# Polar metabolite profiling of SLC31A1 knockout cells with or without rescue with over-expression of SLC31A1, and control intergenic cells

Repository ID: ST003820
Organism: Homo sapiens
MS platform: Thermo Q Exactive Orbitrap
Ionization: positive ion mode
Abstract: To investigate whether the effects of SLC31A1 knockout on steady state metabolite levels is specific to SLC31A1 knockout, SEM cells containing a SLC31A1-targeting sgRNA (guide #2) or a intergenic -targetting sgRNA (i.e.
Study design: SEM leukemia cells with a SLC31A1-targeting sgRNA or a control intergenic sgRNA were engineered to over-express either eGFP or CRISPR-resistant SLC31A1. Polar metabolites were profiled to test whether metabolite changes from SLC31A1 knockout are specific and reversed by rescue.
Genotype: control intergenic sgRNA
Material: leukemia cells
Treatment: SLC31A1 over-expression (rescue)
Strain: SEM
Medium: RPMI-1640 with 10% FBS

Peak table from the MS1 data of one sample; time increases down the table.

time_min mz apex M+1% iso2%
8.63 167.081 1.3e6 - -
8.63 187.108 1.1e6 - -
8.63 375.199 1.1e6 - -
8.63 402.068 1.0e6 - -
8.63 226.180 8.3e5 - -
8.63 244.093 7.5e5 - -
8.63 174.076 7.1e5 - -
8.63 144.065 6.3e5 - -
8.63 401.071 5.9e5 - -
8.63 193.082 5.6e5 - -
8.63 317.182 4.6e5 - -
8.63 109.101 4.6e5 - -
8.63 212.105 4.2e5 - -
8.63 244.191 4.2e5 - -
8.63 266.087 4.0e5 - -
8.63 360.140 4.0e5 - -
8.63 250.092 3.9e5 - -
8.63 265.103 3.8e5 - -
8.63 112.051 3.6e5 - -
8.63 193.133 3.6e5 - -
8.63 328.114 3.5e5 - -
8.63 160.108 3.3e5 - -
8.63 207.048 3.2e5 - -
8.63 392.288 2.8e5 - -
8.63 275.135 2.5e5 - -
8.63 173.129 2.5e5 - -
8.63 183.040 2.5e5 - -
8.63 286.067 2.4e5 - -
8.66 258.045 3.3e6 - -
8.66 172.133 2.1e6 - -
8.66 336.022 2.1e6 - -
8.66 338.342 2.0e6 23 -
8.66 324.029 1.6e6 - -
8.66 238.092 1.5e6 - -
8.66 154.061 1.0e6 - -
8.66 257.048 8.3e5 - -
8.66 246.061 8.2e5 - -
8.66 263.000 6.6e5 - -
8.66 430.063 6.6e5 - -
8.66 314.085 6.5e5 - -
8.66 191.066 5.5e5 - -
8.66 342.120 5.2e5 - -
8.66 172.024 4.7e5 - -
8.66 218.066 4.6e5 - -
8.66 201.051 4.5e5 - -
8.66 200.055 4.5e5 - -
8.66 155.107 4.2e5 - -
8.66 190.119 3.6e5 - -
8.66 186.051 3.4e5 - -
8.66 128.034 3.4e5 - -
8.66 170.045 3.1e5 - -
8.66 346.125 3.0e5 - -
8.66 313.176 2.8e5 - -
8.66 244.118 2.4e5 - -
8.68 118.050 1.4e6 - -
8.68 236.076 1.3e6 - -
8.68 142.061 7.7e5 - -
8.68 263.087 6.9e5 - -
8.68 149.023 5.7e5 - -
8.68 156.029 5.7e5 - -
8.68 364.017 5.6e5 - -
8.68 323.071 5.0e5 - -
8.68 146.045 4.8e5 - -
8.68 176.055 4.0e5 - -
8.68 307.040 3.5e5 - -
8.68 236.014 3.5e5 - -
8.68 307.026 3.5e5 - -
8.68 190.034 3.4e5 - -
8.68 237.072 3.3e5 - -
8.68 124.051 2.9e5 - -
8.68 166.071 2.8e5 - -
8.68 245.094 2.7e5 - -
8.68 174.040 2.6e5 - -
8.68 189.051 2.6e5 - -
8.68 140.034 2.6e5 - -
8.68 230.066 2.5e5 - -
8.71 302.071 1.4e6 - -
8.71 168.033 2.8e5 - -
8.76 332.147 4.9e5 - -
8.76 402.133 4.9e5 - -
8.76 80.948 4.8e5 - -
8.76 82.945 2.8e5 - -
8.76 380.048 2.6e5 - -
8.76 506.107 2.4e5 - -
8.79 86.060 2.9e6 - -
8.79 342.044 1.6e6 - -
8.79 390.060 9.9e5 - -
8.79 389.056 7.7e5 - -
8.79 220.082 7.6e5 - -
8.79 159.040 6.0e5 - -
8.79 721.055 4.9e5 - -
8.79 98.983 3.5e5 - -
8.82 310.113 2.4e6 - -
8.82 552.060 5.9e5 - -
8.82 605.063 5.7e5 - -
8.82 457.139 4.6e5 - -
8.82 397.044 2.9e5 - -
8.84 448.050 3.1e6 - -
8.84 161.056 3.0e6 - -
8.84 501.054 2.9e6 - -
8.84 336.053 2.6e6 - -
8.84 285.047 2.6e6 - -
8.84 111.092 2.5e6 - -
8.84 442.059 1.9e6 - -
8.84 719.058 1.9e6 - -
8.84 393.051 1.7e6 - -
8.84 177.043 1.6e6 - -
8.84 391.053 1.6e6 - -
8.84 292.103 1.4e6 - -
8.84 450.047 1.3e6 - -
8.84 495.063 1.3e6 - -
8.84 164.055 1.1e6 - -
8.84 707.076 9.4e5 - -
8.84 458.123 8.1e5 - -
8.84 466.058 7.3e5 - -
8.84 607.061 5.3e5 - -
8.84 135.076 4.6e5 - -
8.84 430.230 4.6e5 - -
8.87 107.065 3.2e6 - -
8.87 78.067 2.5e6 - -
8.87 144.982 2.2e6 - -
8.87 194.066 1.9e6 - -
8.87 388.080 1.7e6 - -
8.87 503.051 1.7e6 - -
8.87 414.065 1.7e6 - -
8.87 179.040 1.6e6 - -
8.87 283.050 1.6e6 - -
8.87 316.056 1.2e6 - -
8.87 518.039 1.1e6 - -
8.87 196.064 1.1e6 - -
8.87 395.048 1.0e6 - -
8.87 447.051 9.6e5 - -
8.87 124.073 7.9e5 - -
8.87 164.029 6.9e5 - -
8.87 247.973 6.8e5 - -
8.87 609.058 4.4e5 - -
8.87 79.229 3.5e5 - -
8.90 132.060 3.4e6 - -
8.90 439.065 2.7e6 - -
8.90 164.091 2.2e6 - -
8.90 371.042 1.7e6 - -
8.90 157.074 1.5e6 - -
8.90 385.154 1.5e6 - -
8.90 147.168 7.4e5 - -
8.90 132.024 5.9e5 - -
8.90 167.092 5.0e5 - -
8.90 138.066 4.8e5 - -
8.90 230.078 4.1e5 - -
8.90 101.017 3.5e5 - -
8.90 415.008 3.5e5 - -
8.92 397.154 2.7e6 - -
8.92 446.159 2.7e6 - -
8.92 133.063 1.7e6 - -
8.92 261.605 1.6e6 - -
8.92 305.084 1.6e6 - -
8.92 377.050 1.3e6 - -
8.92 344.074 1.2e6 - -
8.92 112.112 9.9e5 - -
8.92 104.103 9.6e5 - -
8.92 86.096 9.3e5 - -
8.92 186.160 8.7e5 - -
8.92 117.076 8.5e5 - -
8.92 258.064 8.3e5 - -
8.92 258.148 7.5e5 - -
8.92 240.142 6.5e5 - -
8.92 71.073 6.3e5 - -
8.92 145.133 5.3e5 - -
8.92 129.102 4.2e5 - -
8.95 113.107 3.3e6 - -
8.95 536.117 3.1e6 - -
8.95 114.066 3.1e6 - -
8.95 251.124 3.0e6 - -
8.95 133.074 3.0e6 - -
8.95 122.071 2.4e6 - -
8.95 515.214 2.2e6 - -
8.95 135.096 1.6e6 - -
8.95 389.180 1.4e6 - -
8.95 98.984 1.2e6 - -
8.95 666.132 1.0e6 - -
8.95 87.063 1.0e6 - -
8.95 269.095 9.8e5 - -
8.95 318.076 9.0e5 - -
8.95 100.112 8.6e5 - -
8.95 105.104 8.2e5 - -
8.95 676.064 7.2e5 - -
8.95 270.110 7.1e5 - -
8.95 240.099 6.4e5 - -
8.95 340.025 5.6e5 - -
8.95 91.735 4.9e5 - -
8.95 116.107 4.9e5 - -
8.95 85.076 3.9e5 - -
8.97 102.128 1.9e6 - -
8.97 405.210 1.7e6 - -
8.97 296.066 1.5e6 - -
8.97 91.058 6.6e5 - -
8.97 258.075 6.5e5 - -
8.97 612.171 6.3e5 - -
9.03 144.048 1.2e6 - -
9.03 258.216 7.1e5 - -
9.03 187.144 4.5e5 - -
